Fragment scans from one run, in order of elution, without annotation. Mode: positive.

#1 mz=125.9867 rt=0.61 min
mz  RA
56.9334  22
84.9587  100

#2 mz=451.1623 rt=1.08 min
mz  RA
104.1070  5
136.0618  2
184.0642  100
268.1037  11
451.1612  17

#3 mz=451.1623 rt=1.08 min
mz  RA
104.1069  6
136.0618  19
184.0641  100
268.1040  15

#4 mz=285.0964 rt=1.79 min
mz  RA
61.0282  2
82.0528  7
87.0418  4
89.0593  2
95.0599  3
97.0993  3
99.0782  2
109.0632  3
110.0709  43
120.0806  17
128.0243  2
136.0130  3
136.0736  4
138.0642  3
143.0016  7
145.0464  100
163.0376  5
166.0604  15
170.9958  3
175.0870  6
176.0321  3
187.0842  2
190.9617  2
195.0912  5
212.1200  19
217.0550  4
257.1403  4
268.1061  8

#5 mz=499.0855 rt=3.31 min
mz  RA
57.0326  4
81.0325  4
86.0962  14
178.0631  13
179.0332  7
194.0446  12
214.1632  5
222.0754  5
231.0123  61
232.0598  5
269.0758  100
270.1870  5
279.1682  7
285.1208  8
287.1587  7
320.1063  6
321.1048  7
342.1205  8
365.1441  5
371.0318  6
384.1108  8
388.1259  25
389.4147  5
391.1941  10
397.0847  8
406.1355  37
409.0732  5
451.2586  5

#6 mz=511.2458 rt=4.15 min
mz  RA
81.0697  4
98.0594  3
158.0971  5
160.0759  38
182.0810  29
184.0761  11
186.0924  3
190.0861  5
192.0656  3
198.0911  2
207.0882  2
210.1280  3
212.1061  3
214.1230  6
226.1223  17
228.1381  4
238.1229  5
266.1180  17
266.1529  5
307.1443  9
321.1602  3
325.1553  6
332.1278  4
334.1812  2
349.1548  22
350.1393  8
367.1655  23
511.2440  100

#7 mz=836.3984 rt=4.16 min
mz  RA
105.9527  2
114.0531  4
194.0784  3
214.0491  2
265.1541  3
271.2039  2
285.2702  2
417.1921  6
437.2666  3
512.1627  2
550.3527  3
625.3104  2
657.2695  2
658.2782  2
672.3628  2
676.2866  56
676.4731  2
676.7638  2
677.2900  6
716.3160  2
778.2415  1
813.4072  2
818.3851  43
818.6004  1
818.9564  2
819.3918  3
819.5290  1
836.3949  100

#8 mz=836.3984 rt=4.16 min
mz  RA
107.0121  5
125.0964  4
125.1121  4
194.0809  41
211.1100  4
282.1812  13
345.1188  4
352.0901  4
377.1006  5
390.1925  4
417.1880  3
442.2012  8
480.2019  4
511.2251  3
520.2576  4
523.2443  4
540.2708  9
659.2537  4
676.2865  100
677.2890  4
682.3670  3
690.3043  8
716.3096  12
719.9465  4
737.3406  4
806.2669  3
818.3881  7
836.3927  9

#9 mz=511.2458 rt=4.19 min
mz  RA
142.0487  5
158.0968  7
160.0759  32
168.0807  2
182.0810  23
184.0760  10
186.0918  3
190.0859  5
192.0661  4
207.0881  3
210.1281  4
212.1067  5
214.1235  5
226.1220  17
228.1386  7
238.1223  3
264.1383  4
266.1180  18
266.1541  4
307.1436  9
321.1594  3
325.1545  9
332.1270  3
334.1807  2
349.1544  21
350.1393  9
367.1659  19
511.2440  100

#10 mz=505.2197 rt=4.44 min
mz  RA
86.0965  2
139.0738  1
182.0810  34
184.0756  11
196.1111  2
226.1241  2
238.0713  1
251.1255  2
261.0403  1
265.1104  2
289.0411  1
290.0643  1
290.0892  1
307.0898  2
323.1391  1
347.1380  1
355.1643  2
365.1483  7
383.1597  100
383.2663  1
384.1613  2
505.2241  2

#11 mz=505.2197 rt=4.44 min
mz  RA
58.0629  4
70.0648  4
94.0744  7
98.0589  30
119.0488  4
125.0232  11
136.0745  7
140.0701  18
156.0784  5
164.0675  4
182.0807  75
184.0756  100
185.0838  7
196.1109  6
200.1441  6
210.0906  4
226.1223  13
237.0652  4
262.0860  4
265.0894  5
305.1245  4
317.1494  3
322.1312  5
323.1364  7
329.1294  4
337.1532  5
347.1383  11
383.1593  5

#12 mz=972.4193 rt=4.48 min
mz  RA
137.0229  3
162.0750  2
194.0811  4
208.0980  3
219.1495  4
223.1068  1
233.1627  1
265.1550  3
282.1805  16
297.7794  1
311.2030  2
318.0431  5
359.1521  1
448.1725  3
449.1597  4
450.1728  1
465.1143  1
465.1446  1
495.1689  1
539.0330  2
553.2772  2
599.2174  3
746.2842  2
748.3046  7
836.3944  2
944.4244  2
945.4314  1
972.4166  100

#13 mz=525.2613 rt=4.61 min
mz  RA
86.0950  6
98.0589  9
118.0738  6
156.0651  6
157.0885  9
160.0760  49
161.1219  7
170.0979  6
178.0861  15
180.1005  7
196.0967  29
202.1187  7
214.1223  9
226.1224  25
228.1382  12
236.1082  6
266.1180  12
266.1519  7
276.1403  7
298.1548  6
306.1390  6
307.1464  14
325.1543  14
336.1261  6
345.1585  8
363.1699  27
381.1800  29
525.2598  100

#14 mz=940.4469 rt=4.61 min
mz  RA
72.0801  2
129.1369  4
164.0531  4
186.1287  3
187.0700  2
194.0819  23
208.0976  2
209.0930  3
255.1106  3
265.1533  4
323.0997  3
343.1250  4
355.1256  2
360.1548  2
418.1952  28
528.3066  2
540.2791  2
566.1803  3
567.2419  4
603.0920  4
659.2726  7
676.2847  3
698.3098  2
716.3282  10
730.3422  2
804.4194  4
805.4219  2
940.4440  100

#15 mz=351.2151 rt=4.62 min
mz  RA
92.0579  3
138.0523  13
145.9837  1
182.0816  10
192.1331  5
196.1111  15
203.0773  3
210.1282  26
222.1111  13
224.0397  4
229.0849  18
231.1049  5
233.1173  8
233.1658  19
299.0509  6
300.0915  7
333.0904  8
333.2102  1
351.2136  100

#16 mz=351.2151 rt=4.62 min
mz  RA
79.0535  100
84.9583  79
91.0527  35
116.0471  49
119.0485  92
205.0950  4
210.1317  38
224.1406  18
253.8976  68
253.9143  14
260.8895  66
263.1158  67
269.1653  19
287.9911  27
310.8615  19

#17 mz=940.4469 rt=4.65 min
mz  RA
72.0809  4
120.0803  3
129.1378  3
137.0231  4
174.1473  2
193.0975  2
194.0815  22
223.0712  3
247.1473  2
265.1537  3
282.1802  13
325.1216  2
372.1859  2
399.1395  2
400.1890  3
417.1824  4
418.1979  94
418.7008  2
419.2025  5
549.6141  2
551.0558  3
631.2760  2
716.3289  5
804.4238  4
813.3774  2
935.5233  2
938.6547  2
940.4446  100

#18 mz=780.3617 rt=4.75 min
mz  RA
108.0549  2
130.0633  1
162.0282  1
163.0620  1
191.0573  2
192.0653  1
193.0719  15
198.1287  3
206.0789  1
296.1060  1
322.1301  41
323.1296  2
334.1326  3
390.1930  100
390.2487  1
391.1973  2

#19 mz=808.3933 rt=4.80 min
mz  RA
72.0807  1
86.0960  1
165.0768  1
193.0710  15
231.1010  2
320.1151  2
322.1297  31
390.1922  100
391.1910  2

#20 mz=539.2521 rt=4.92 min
mz  RA
74.0233  2
82.0651  19
98.0593  4
100.0749  4
128.0712  4
140.0699  6
144.0806  3
168.0788  2
182.0810  62
208.0765  2
210.1278  28
222.1270  2
236.1072  2
248.1064  2
265.1329  3
306.1001  18
307.1082  3
307.1447  2
317.1303  2
320.1151  3
331.1443  5
333.1592  3
335.1389  3
348.1451  6
349.1553  100
350.1577  3
359.1392  10
377.1496  7

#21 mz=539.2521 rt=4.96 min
mz  RA
72.0799  3
82.0644  10
98.0594  3
99.0918  4
100.0750  5
126.0540  3
128.0701  3
140.0703  3
168.0802  3
182.0808  70
208.1114  2
209.1210  3
210.1276  37
235.1251  4
265.1358  3
292.0987  2
306.0995  14
307.1075  5
317.1273  8
331.1450  7
333.1606  2
348.1462  3
349.1551  100
350.1608  2
351.1717  5
359.1388  11
377.1483  6
503.2307  2

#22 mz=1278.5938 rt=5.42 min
mz  RA
441.1891  5
442.1902  2
859.3868  48
860.3911  100
860.5296  1
861.3910  4
1278.5890  26

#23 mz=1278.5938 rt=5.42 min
mz  RA
419.2071  2
441.1873  23
442.1915  12
859.3873  47
860.3910  100
860.5140  1
860.9007  1
861.3925  5

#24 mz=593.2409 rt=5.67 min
mz  RA
70.0650  2
98.0597  11
125.0226  5
136.0780  2
140.0703  8
158.0581  4
164.0675  3
182.0808  54
255.0915  4
272.0946  7
297.1023  12
348.1489  4
350.1640  2
351.1352  6
368.1392  10
369.1469  22
392.1426  2
394.1554  100
395.1588  4
422.1844  3
434.1864  13
478.1807  4
506.1577  5
519.2348  3
547.2334  4
557.2178  4
575.2285  28
576.2371  3

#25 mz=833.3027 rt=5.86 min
mz  RA
165.0161  3
203.0544  3
204.0633  5
291.1109  3
309.1216  100
309.1902  1
310.1244  5
351.1302  3
375.1314  1
387.1309  3
405.1422  23
419.1210  43
451.1484  78
452.1535  2

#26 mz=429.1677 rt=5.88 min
mz  RA
143.0347  2
184.0757  36
226.1224  24
269.1286  79
270.0967  1
287.1394  100
288.1434  3
397.1414  3
411.1571  4
429.1719  1

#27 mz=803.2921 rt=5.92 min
mz  RA
165.0155  3
244.0561  2
291.1106  6
309.1215  100
310.1242  2
351.1301  3
375.1316  17
401.1096  1
419.1217  52
420.1241  1
451.1483  59
452.1508  2

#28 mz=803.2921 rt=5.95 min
mz  RA
165.0157  5
291.1103  6
309.1215  100
309.2122  1
310.1246  2
351.1322  3
375.1318  19
419.1223  53
420.1234  2
451.1480  67
452.1507  5

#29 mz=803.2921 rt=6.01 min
mz  RA
371.1876  1
375.1311  16
419.1219  2
450.2461  1
451.1474  100
452.1509  4
803.2898  22

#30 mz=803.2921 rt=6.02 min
mz  RA
80.0462  2
120.0923  1
139.0367  2
165.0155  3
244.0604  2
269.1546  1
272.1500  1
283.1063  1
291.1108  36
307.1026  2
309.1214  100
309.3032  1
310.1246  2
311.1232  1
335.1373  2
351.1289  9
373.1134  2
375.1318  32
375.3486  1
376.1367  2
419.1219  54
420.1215  2
421.1750  2
451.1473  62
451.5447  1
451.9930  1
452.1497  5
583.1598  1

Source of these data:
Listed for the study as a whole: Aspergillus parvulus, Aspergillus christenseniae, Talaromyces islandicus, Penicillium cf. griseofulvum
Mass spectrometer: 6545 Q-TOF LC/MS
Study: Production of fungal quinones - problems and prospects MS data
